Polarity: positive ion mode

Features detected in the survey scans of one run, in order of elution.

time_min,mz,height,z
3.10,114.972,9.1e0,-
3.11,116.073,1.1e1,-
3.12,111.022,2.3e1,-
3.14,110.021,1.0e1,-
3.14,182.967,9.1e0,-
3.16,111.024,2.3e1,-
3.16,158.003,2.2e1,-
3.17,112.959,1.1e1,-
3.19,223.114,2.3e1,-
3.20,146.063,4.1e1,-
3.20,192.072,2.3e1,-
3.20,159.097,2.2e1,-
3.24,307.172,4.7e1,-
3.24,158.009,2.5e1,-
3.24,111.984,1.4e1,-
3.24,407.145,1.0e1,-
3.24,290.177,9.2e0,-
3.25,237.128,2.8e1,-
3.25,166.087,1.2e1,-
3.26,172.003,1.3e1,-
3.26,169.980,1.4e1,-
3.27,743.214,1.1e1,-
3.32,773.219,1.2e1,-
3.32,383.105,1.1e1,-
3.34,115.969,9.1e0,-
3.35,758.232,2.9e1,-
3.35,143.965,1.0e1,-
3.36,227.171,1.7e1,-
3.37,190.053,2.9e1,-
3.38,112.019,1.0e1,-
3.40,100.508,1.1e1,-
3.41,552.270,1.0e1,-
3.42,158.007,2.5e1,-
3.42,110.021,1.2e1,-
3.43,147.050,2.7e1,-
3.44,128.955,4.6e1,-
3.44,147.047,2.6e1,-
3.44,182.970,9.8e0,-
3.50,102.014,1.1e1,-
3.50,100.512,1.0e1,-
3.52,145.933,1.3e1,-
3.54,457.119,1.5e1,-
3.55,127.080,3.0e1,-
3.55,117.091,2.9e1,-
3.55,112.016,1.4e1,-
3.58,295.134,4.2e1,-
3.59,436.175,3.3e1,-
3.59,110.017,1.1e1,-
3.59,1215.211,2.1e1,-
3.60,634.063,3.4e1,-
3.61,563.145,4.8e1,-
3.61,115.967,1.4e1,-
3.61,156.972,1.2e1,-
3.64,436.178,5.1e1,1
3.64,114.971,1.7e1,-
3.65,295.169,2.4e1,-
3.65,727.215,2.0e1,1
3.65,468.037,1.0e1,-
3.67,382.233,1.0e1,-
3.68,671.187,1.4e1,-
3.69,186.963,3.0e1,-
3.70,773.222,3.5e1,-
3.70,141.964,3.0e1,-
3.70,280.092,1.5e1,-
3.70,203.973,1.1e1,-
3.71,111.020,3.0e1,-
3.71,186.959,2.8e1,-
3.71,112.017,1.4e1,-
3.71,145.931,1.3e1,-
3.71,115.973,9.3e0,-
3.73,407.165,1.4e1,-
3.75,117.937,9.8e0,-
3.76,141.961,4.0e1,-
3.77,128.954,4.4e1,-
3.78,743.214,2.2e1,-
3.79,667.101,1.1e1,-
3.79,604.140,1.0e1,-
3.80,583.382,1.4e1,-
3.80,598.150,1.3e1,-
3.80,111.991,1.1e1,-
3.81,614.161,2.8e1,-
3.81,1214.203,2.7e1,-
3.81,680.064,3.1e1,-
3.81,681.077,2.4e1,-
3.81,634.576,1.6e1,-
3.82,727.221,3.9e1,-
3.82,141.964,3.4e1,-
3.82,177.064,1.6e1,-
3.84,186.962,2.8e1,-
3.85,408.182,4.3e1,-
3.85,634.075,4.1e1,-
3.85,1214.228,2.6e1,-
3.85,318.036,1.4e1,-
3.85,110.016,1.0e1,-
3.86,608.115,3.9e1,-
3.86,635.074,3.3e1,-
3.86,607.618,2.0e1,-
3.86,675.098,1.0e1,-
3.86,564.140,2.9e1,-
3.86,582.357,1.7e1,-
3.86,339.047,1.0e1,-
3.87,600.121,2.9e1,2
3.87,359.236,1.1e1,-
3.88,406.172,5.1e1,-
3.88,587.143,3.2e1,-
3.88,593.117,1.4e1,-
3.89,618.069,2.3e1,-
3.89,115.969,1.0e1,-
3.91,723.103,2.3e1,-
3.91,625.179,2.2e1,-
3.91,442.131,1.2e1,-
3.91,169.055,1.2e1,-
3.92,757.194,1.7e1,-
3.92,773.213,1.6e1,-
3.92,696.088,9.1e0,-
3.93,447.098,3.4e1,-
3.93,668.099,1.7e1,-
3.93,650.110,1.2e1,-
3.94,545.043,2.8e1,-
3.94,663.079,2.0e1,-
3.94,696.063,1.3e1,-
3.94,334.041,1.1e1,-
3.97,1001.120,1.3e1,-
3.97,325.144,4.1e1,-
3.97,186.962,3.0e1,-
3.99,610.168,2.0e1,-
4.00,432.004,3.5e1,-
4.00,102.016,1.0e1,-
4.00,100.511,1.0e1,-
4.01,158.007,2.3e1,-
4.02,353.059,3.1e1,-
4.02,169.979,1.5e1,-
4.02,111.985,1.3e1,-
4.03,191.147,2.0e1,-
4.04,112.018,1.6e1,-
4.07,729.228,1.4e1,-
4.08,436.011,2.7e1,-
4.08,728.050,1.2e1,-
4.08,612.163,3.0e1,-
4.08,699.126,1.3e1,-
4.10,186.961,2.2e1,-
4.11,130.014,1.2e1,-
4.11,313.095,1.1e1,-
4.12,447.098,3.9e1,-
4.12,465.108,2.2e1,-
4.14,100.509,1.0e1,-
4.14,145.939,1.1e1,-
4.15,587.144,5.0e1,-
4.15,603.111,2.7e1,-
4.15,110.019,1.1e1,-
4.16,1183.221,5.0e1,-
4.16,957.154,1.1e1,-
4.17,664.084,3.1e1,1
4.17,310.042,1.9e1,-
4.17,610.267,1.2e1,-
4.19,113.969,3.9e1,-
4.20,169.983,1.1e1,-
4.21,177.058,1.9e1,-
4.21,337.055,1.7e1,-
4.23,158.007,2.5e1,-
4.24,159.970,1.0e1,-
4.25,237.192,4.1e1,-
4.27,435.134,2.1e1,-
4.27,326.056,1.2e1,-
4.28,1836.399,3.9e1,-
4.29,1212.304,2.6e1,1
4.29,530.053,1.2e1,-
4.29,1061.523,1.1e1,-
4.30,619.145,2.6e1,-
4.30,594.342,2.1e1,-
4.30,945.674,1.5e1,-
4.30,325.044,2.7e1,-
4.31,648.577,1.9e1,-
4.32,158.011,2.2e1,-
4.32,566.166,1.5e1,-
4.32,130.011,1.4e1,-
4.32,577.160,1.3e1,-
4.33,339.086,2.6e1,-
4.33,111.985,1.9e1,-
4.35,593.153,2.1e1,-
4.35,169.976,1.1e1,-
4.36,115.968,9.1e0,-
4.36,128.956,4.7e1,-
4.36,741.212,4.2e1,-
4.36,112.015,1.4e1,-
4.37,179.077,5.0e1,-
4.38,611.171,2.4e1,-
4.38,608.956,1.0e1,-
4.39,811.123,5.0e1,-
4.39,756.195,3.5e1,-
4.40,771.219,4.5e1,-
4.40,755.197,3.0e1,-
4.41,680.097,4.3e1,-
4.41,1382.387,1.8e1,-
4.41,819.206,4.5e1,1
4.41,1412.398,3.1e1,-
4.41,801.196,2.6e1,-
4.41,768.103,1.8e1,-
4.41,651.625,1.8e1,2
4.41,1465.304,1.7e1,-
